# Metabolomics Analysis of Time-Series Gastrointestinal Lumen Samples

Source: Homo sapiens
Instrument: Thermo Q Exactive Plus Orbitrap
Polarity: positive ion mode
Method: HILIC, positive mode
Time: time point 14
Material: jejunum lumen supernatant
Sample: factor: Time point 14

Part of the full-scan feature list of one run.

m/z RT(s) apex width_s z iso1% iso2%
245.150 223 5.4e5 10 1 15 -
103.131 224 6.4e5 3 - - -
290.208 224 4.1e5 10 - - -
214.031 225 4.9e5 6 - - -
214.144 225 4.0e5 5 - - -
168.066 225 5.1e5 8 1 14 -
136.076 225 2.7e5 7 - - -
465.333 226 3.8e5 12 1 33 -
74.097 227 1.8e6 3 - - -
111.092 227 7.8e5 7 - - -
431.385 227 7.4e5 73 - - -
484.364 227 3.6e5 5 - - -
207.139 228 4.2e5 13 - - -
74.097 229 1.8e6 4 - - -
123.092 229 4.0e5 6 - - -
139.051 229 1.4e6 6 1 10 -
180.102 229 3.5e5 8 - - -
214.030 230 5.3e5 4 - - -
163.133 231 1.1e6 61 - - -
368.280 231 4.1e5 6 1 34 -
77.039 232 1.5e6 17 - - -
135.102 232 8.0e5 13 - - -
60.045 232 7.4e5 2 - - -
200.107 232 7.2e5 16 - - -
84.064 232 2.9e5 44 - - -
358.296 232 7.4e5 6 1 24 -
471.292 232 3.8e5 16 - - -
123.100 233 7.9e5 8 - - -
74.097 233 1.7e6 3 - - -
88.112 233 8.5e5 12 - - -
382.296 233 3.6e5 6 1 31 -
495.371 233 2.7e5 13 - - -
204.103 233 2.4e5 15 - - -
245.187 234 2.9e5 5 - - -
375.331 235 1.7e6 6 1 27 2
214.030 235 5.1e5 1 - - -
206.082 235 2.4e5 13 - - -
124.076 235 7.1e5 6 1 12 -
410.291 235 2.5e5 7 - - -
135.102 236 8.4e5 50 - - -
60.045 236 8.1e5 6 - - -
149.108 236 3.3e5 11 - - -
214.151 236 3.0e5 5 - - -
126.128 236 2.6e5 7 - - -
119.069 237 2.7e5 47 - - -
470.289 238 1.4e6 16 - - -
214.034 238 6.1e5 11 1 12 -
158.082 238 3.7e5 8 - - -
170.118 238 3.3e5 9 - - -
217.057 238 2.9e5 6 - - -
92.037 239 2.9e5 3 - - -
101.079 240 5.7e5 16 - - -
214.145 240 5.5e5 5 - - -
214.029 240 3.0e5 5 - - -
198.177 240 2.6e5 5 - - -
80.050 240 3.5e5 14 - - -
102.128 241 2.1e6 13 - - -
344.281 241 2.4e5 7 - - -
227.103 241 1.2e6 7 - - -
74.097 242 1.7e6 2 - - -
192.102 242 4.3e5 6 - - -
214.149 243 5.2e5 5 - - -
136.076 243 5.0e5 7 - - -
356.280 243 3.6e5 6 1 30 -
238.072 244 2.0e6 8 1 14 -
74.097 244 1.7e6 5 - - -
283.130 244 1.0e6 7 - - -
212.093 244 2.6e5 12 - - -
60.045 244 7.8e5 12 - - -
180.066 244 3.6e5 7 1 7 -
260.054 244 2.3e5 6 - - -
92.037 245 2.9e5 7 - - -
195.077 246 2.4e5 8 - - -
222.077 246 8.7e5 9 1 14 -
114.128 247 4.6e5 10 1 5 -
215.103 247 3.6e5 10 - - -
240.098 247 1.1e6 10 1 9 6
190.087 247 5.3e5 12 1 17 -
214.145 247 4.4e5 4 - - -
410.291 248 2.5e5 7 - - -
218.118 248 7.8e5 10 - - -
174.092 250 2.1e6 7 1 12 -
88.112 250 9.1e5 11 - - -
255.135 250 3.5e5 7 - - -
74.097 250 1.6e6 2 - - -
109.084 250 1.5e6 3 - - -
180.102 250 5.7e5 13 - - -
112.112 250 6.6e5 8 1 7 -
310.151 250 4.7e5 6 - - -
358.129 250 4.6e5 10 1 21 -
282.119 250 4.3e5 5 - - -
287.075 250 2.6e5 5 - - -
301.119 251 8.5e5 9 1 23 -
86.097 252 6.1e5 8 - - -
120.081 252 6.2e5 6 - - -
392.244 252 6.0e5 8 - - -
347.186 252 5.3e5 8 1 30 -
252.110 252 3.1e5 7 - - -
74.097 253 1.6e6 8 - - -
214.034 254 5.6e5 19 - - -
102.128 255 1.4e6 2 - - -
88.112 255 9.8e5 2 - - -
60.045 255 8.9e5 4 - - -
61.040 255 5.6e5 11 - - -
412.307 255 3.8e5 5 - - -
152.107 255 1.1e6 11 1 12 -
342.265 255 5.8e5 15 1 26 -
214.144 255 4.0e5 3 - - -
77.039 256 1.6e6 19 - - -
239.119 256 1.1e6 12 - - -
123.100 256 8.6e5 10 - - -
101.079 257 5.5e5 6 - - -
314.233 257 2.4e5 10 - - -
102.128 257 1.3e6 2 - - -
257.114 257 3.0e5 8 - - -
214.148 258 5.9e5 8 1 11 -
156.139 258 2.8e5 7 - - -
164.107 259 7.1e5 13 - - -
123.092 259 3.6e5 22 - - -
230.103 259 3.1e5 14 - - -
74.097 260 1.5e6 3 - - -
214.030 260 4.9e5 4 - - -
135.092 260 3.5e5 11 - - -
77.039 261 1.6e6 4 1 8 -
151.097 262 7.8e5 50 - - -
135.092 262 4.7e5 5 - - -
406.187 262 2.7e5 6 1 26 -
100.112 262 2.6e5 10 - - -
108.081 262 1.8e6 4 - - -
95.049 262 4.2e5 15 - - -
97.076 262 3.2e5 6 - - -
74.097 264 1.5e6 2 - - -
100.112 264 6.3e5 3 1 11 -
195.077 265 2.7e5 5 - - -
234.086 265 3.5e5 5 - - -
125.071 265 2.5e5 20 - - -
102.128 266 1.6e6 3 - - -
166.123 266 4.4e5 6 - - -
303.135 266 3.2e5 9 1 27 -
214.037 266 2.6e5 3 - - -
316.249 266 2.8e5 8 - - -
262.156 266 2.6e5 9 - - -
214.145 267 4.6e5 3 - - -
77.039 268 1.5e6 8 - - -
237.070 268 1.2e6 6 - - -
501.337 268 1.1e6 5 1 28 -
466.300 268 1.1e6 5 1 33 -
206.118 268 7.4e5 7 1 12 -
328.249 268 6.8e5 9 1 23 -
506.293 268 2.8e5 5 1 26 -
193.134 268 2.6e5 6 - - -
243.135 268 6.8e5 5 - - -
214.034 268 6.2e5 14 - - -
484.310 268 5.7e5 5 1 24 -
529.369 268 3.9e5 5 1 30 -
102.128 268 1.7e6 5 - - -
80.134 269 6.9e5 7 - - -
197.067 269 4.8e5 4 - - -
74.097 270 1.9e6 6 - - -
245.093 270 4.1e5 5 - - -
182.082 270 2.6e5 11 - - -
60.045 270 7.9e5 8 - - -
81.034 271 9.6e5 8 1 4 -
192.102 271 7.5e5 11 1 14 -
108.081 272 4.1e5 7 - - -
74.097 272 1.7e6 3 1 7 -
386.291 273 1.6e6 8 1 26 -
151.062 273 1.2e6 5 1 7 -
227.067 273 1.1e6 5 1 14 -
283.105 273 9.8e5 5 1 12 -
314.233 273 8.4e5 7 1 16 -
472.305 273 7.7e5 6 1 23 -
196.098 273 3.7e5 12 1 8 -
214.071 273 3.0e5 4 - - -
60.045 274 8.2e5 4 - - -
366.146 274 3.9e5 11 1 23 -
92.037 274 2.9e5 4 - - -
138.092 274 2.3e6 3 - - -
400.209 274 2.6e5 10 - - -
414.301 275 1.6e6 6 1 31 5
453.345 275 1.2e6 10 1 27 4
300.146 275 2.7e5 10 - - -
208.134 275 2.6e5 11 - - -
163.133 275 1.1e6 228 - - -
101.079 275 6.5e5 65 - - -
494.349 275 3.6e5 5 - - -
104.107 276 7.6e5 2 - - -
214.145 276 5.3e5 10 - - -
253.119 276 4.4e5 7 1 29 -
139.095 276 2.5e5 13 - - -
218.118 277 4.0e5 12 - - -
260.129 277 2.4e5 16 - - -
77.039 277 1.4e6 6 - - -
194.118 277 1.1e6 8 - - -
60.045 277 7.8e5 2 - - -
118.065 278 2.5e6 2 - - -
466.300 278 9.6e5 3 1 36 -
501.337 278 7.9e5 3 1 36 -
229.122 278 7.6e5 4 1 5 -
258.098 278 6.9e5 4 1 12 -
484.310 278 4.4e5 4 1 29 -
529.368 278 2.5e5 4 1 40 -
102.128 278 1.9e6 4 1 8 -
104.107 278 1.0e6 3 - - -
484.365 278 3.9e5 17 - - -
209.104 278 3.8e5 5 - - -
206.046 278 2.8e5 6 - - -
74.097 279 1.6e6 9 - - -
130.087 279 6.4e5 4 - - -
300.218 279 4.1e5 7 1 19 -
356.244 279 3.3e5 5 1 20 -
206.103 279 4.6e5 5 - - -
69.045 280 9.0e5 1 - - -
206.052 280 1.8e6 8 - - -
251.049 280 6.5e5 9 1 16 -
174.092 280 3.2e5 6 - - -
116.144 280 2.8e5 46 - - -
333.117 280 2.6e5 4 - - -
205.044 280 6.1e5 9 - - -
252.117 280 4.0e5 8 - - -
102.128 281 1.9e6 2 - - -
361.286 281 6.1e5 3 1 25 -
109.076 281 4.4e5 5 - - -
225.070 282 2.3e6 6 1 11 -
100.112 282 1.6e6 4 1 7 -
270.128 282 9.0e5 6 1 16 -
258.113 282 8.9e5 7 - - -
142.123 282 3.4e5 5 - - -
180.139 282 2.6e5 9 - - -
312.218 282 2.5e5 7 - - -
329.176 282 1.1e6 7 1 20 -
223.054 282 4.6e5 7 - - -
118.087 282 3.7e5 33 - - -
124.087 283 4.5e5 86 - - -
130.159 283 2.8e5 20 - - -
60.064 283 2.5e5 12 - - -
328.119 283 2.0e6 5 1 20 -
98.097 283 8.3e5 5 - - -
84.081 283 4.6e5 10 - - -
147.044 283 3.5e5 4 - - -
147.066 283 2.8e5 4 - - -
165.076 283 2.8e5 4 - - -
166.087 284 2.4e6 7 1 8 -
74.097 284 1.5e6 3 - - -
88.112 284 1.3e6 14 - - -
319.101 284 7.1e5 4 1 13 -
145.076 284 5.9e5 4 - - -
265.093 284 3.5e5 4 - - -
287.075 284 3.2e5 4 - - -
282.119 284 2.7e5 3 - - -
342.177 284 6.4e5 4 1 10 -
324.193 285 8.5e5 4 - - -
279.135 285 7.8e5 4 - - -
100.112 285 7.7e5 2 - - -
542.298 285 4.1e5 6 1 30 -
111.056 285 4.0e5 22 - - -
121.076 285 3.5e5 4 - - -
288.218 285 2.6e5 4 - - -
178.087 285 2.5e5 8 - - -
333.157 285 9.9e5 4 1 26 -
217.155 285 3.6e5 2 - - -
378.215 285 2.9e5 3 - - -
227.103 286 2.0e6 4 1 11 -
214.032 286 6.5e5 13 - - -
103.956 286 2.6e5 9 - - -
361.286 286 3.3e5 4 - - -
92.050 286 2.8e5 3 - - -
94.317 287 6.6e5 3 - - -
116.144 287 3.7e5 8 - - -
93.058 287 1.4e6 5 - - -
78.034 287 8.1e5 5 - - -
93.814 288 1.1e6 4 - - -
94.318 288 9.2e5 2 - - -
79.042 288 8.7e5 4 - - -
343.198 288 6.3e5 4 - - -
208.097 288 3.1e5 4 - - -
214.146 288 6.3e5 5 - - -
176.129 289 1.1e6 4 - - -
80.050 289 3.9e5 9 - - -
358.260 289 1.3e6 4 1 12 -
214.100 289 9.7e5 14 - - -
310.202 289 8.6e5 5 - - -
274.275 289 6.5e5 4 - - -
182.082 289 5.6e5 3 - - -
214.106 289 4.6e5 4 - - -
286.275 290 2.3e6 2 1 19 -
257.114 290 9.8e5 3 - - -
61.040 290 5.7e5 32 - - -
268.264 290 5.7e5 3 - - -
247.167 290 3.3e5 4 - - -
136.062 290 2.5e5 3 - - -
230.141 290 2.5e5 2 - - -
178.123 290 8.0e5 6 - - -
180.102 290 6.4e5 6 - - -
151.097 290 4.7e5 3 - - -
179.118 290 3.3e5 2 - - -
496.384 291 2.4e6 15 1 20 -
473.308 291 6.2e5 9 - - -
248.140 291 4.5e5 4 - - -
491.228 291 4.1e5 5 - - -
228.197 291 4.7e5 18 - - -
229.119 291 4.5e5 5 - - -
91.054 292 1.7e6 2 - - -
109.076 292 3.7e5 7 - - -
432.267 292 7.2e5 3 - - -
91.054 293 2.4e6 3 - - -
77.039 293 1.9e6 18 - - -
105.070 293 1.9e6 4 - - -
119.086 293 1.1e6 4 - - -
133.101 293 6.3e5 3 - - -
115.054 293 6.3e5 3 - - -
450.488 293 5.9e5 3 - - -
103.824 293 5.6e5 4 - - -
321.259 293 5.6e5 5 - - -
159.117 293 4.5e5 3 - - -
81.070 293 3.6e5 4 - - -
158.082 293 3.3e5 3 - - -
103.573 294 2.0e6 4 - - -
339.269 294 1.8e6 4 1 24 -
108.326 294 8.9e5 5 - - -
79.054 294 6.3e5 3 - - -
145.102 294 6.2e5 4 - - -
131.086 294 6.1e5 4 - - -
107.086 294 5.7e5 3 - - -
93.070 294 5.1e5 3 - - -
450.265 294 4.0e5 4 - - -
147.117 294 4.0e5 3 - - -
304.181 294 3.6e5 7 - - -
103.054 294 3.2e5 3 - - -
108.078 294 2.0e6 4 - - -
103.575 294 1.2e6 4 - - -
201.164 294 7.3e5 4 - - -
286.275 294 7.1e5 3 - - -
116.835 294 6.3e5 4 - - -
108.329 294 5.7e5 5 - - -
129.070 294 5.3e5 4 - - -
117.070 294 5.2e5 3 - - -
95.086 294 4.9e5 3 - - -
481.365 294 4.8e5 5 - - -
116.837 294 4.5e5 4 - - -
161.133 294 4.0e5 3 - - -
103.826 294 3.8e5 5 - - -
121.101 294 3.5e5 3 - - -
494.360 295 8.8e5 12 1 21 -
881.626 295 3.4e5 3 - - -
433.152 295 2.4e5 4 3 89 -
472.304 295 2.0e6 15 - - -
95.049 295 5.1e5 56 - - -
248.129 295 4.8e5 3 - - -
162.149 296 3.6e5 3 - - -
234.113 296 3.5e5 3 - - -
488.279 296 3.4e5 4 - - -
580.311 296 3.1e5 3 - - -
367.130 296 1.4e6 10 1 25 -
208.063 296 3.7e5 4 - - -
192.102 296 3.4e5 8 - - -
236.129 296 2.5e5 2 - - -
430.296 297 8.8e5 4 1 29 -
381.312 297 5.5e5 2 - - -
816.444 297 2.7e5 2 - - -
79.021 297 2.6e5 12 - - -
208.097 297 5.9e5 4 - - -
119.069 297 3.2e5 61 - - -
116.107 297 2.7e5 3 - - -
331.151 297 2.5e5 3 - - -
153.111 298 2.7e5 4 - - -
160.076 298 2.4e5 2 - - -
448.307 299 1.7e6 5 1 32 -
60.045 299 1.2e6 25 - - -
141.070 299 2.8e5 4 - - -
452.972 299 2.7e5 5 - - -
128.062 299 7.4e5 3 - - -
135.102 299 7.3e5 31 - - -
432.147 299 4.4e5 5 - - -
81.070 299 2.9e5 4 - - -
333.157 299 4.1e5 2 - - -
143.086 299 3.6e5 4 - - -
194.118 300 1.2e6 6 - - -
112.829 300 1.2e6 4 - - -
112.832 300 7.4e5 4 - - -
206.118 300 6.9e5 5 - - -
117.070 300 4.4e5 2 - - -
340.273 300 4.1e5 3 - - -
321.259 300 4.0e5 4 - - -
93.070 300 3.4e5 3 - - -
142.078 300 3.2e5 2 - - -
155.086 300 2.9e5 3 - - -
157.102 300 2.7e5 3 - - -
186.149 300 2.6e5 3 - - -
286.202 300 1.2e6 4 1 12 -
497.386 300 4.6e5 6 - - -
337.161 300 3.7e5 4 - - -
169.102 300 2.8e5 4 - - -
495.364 300 2.6e5 4 - - -
308.186 301 1.9e6 3 1 21 -
117.055 301 3.5e5 3 - - -
214.149 301 7.1e5 21 - - -
296.135 301 3.2e5 4 - - -
201.124 301 2.4e5 2 - - -
214.031 302 5.5e5 3 - - -
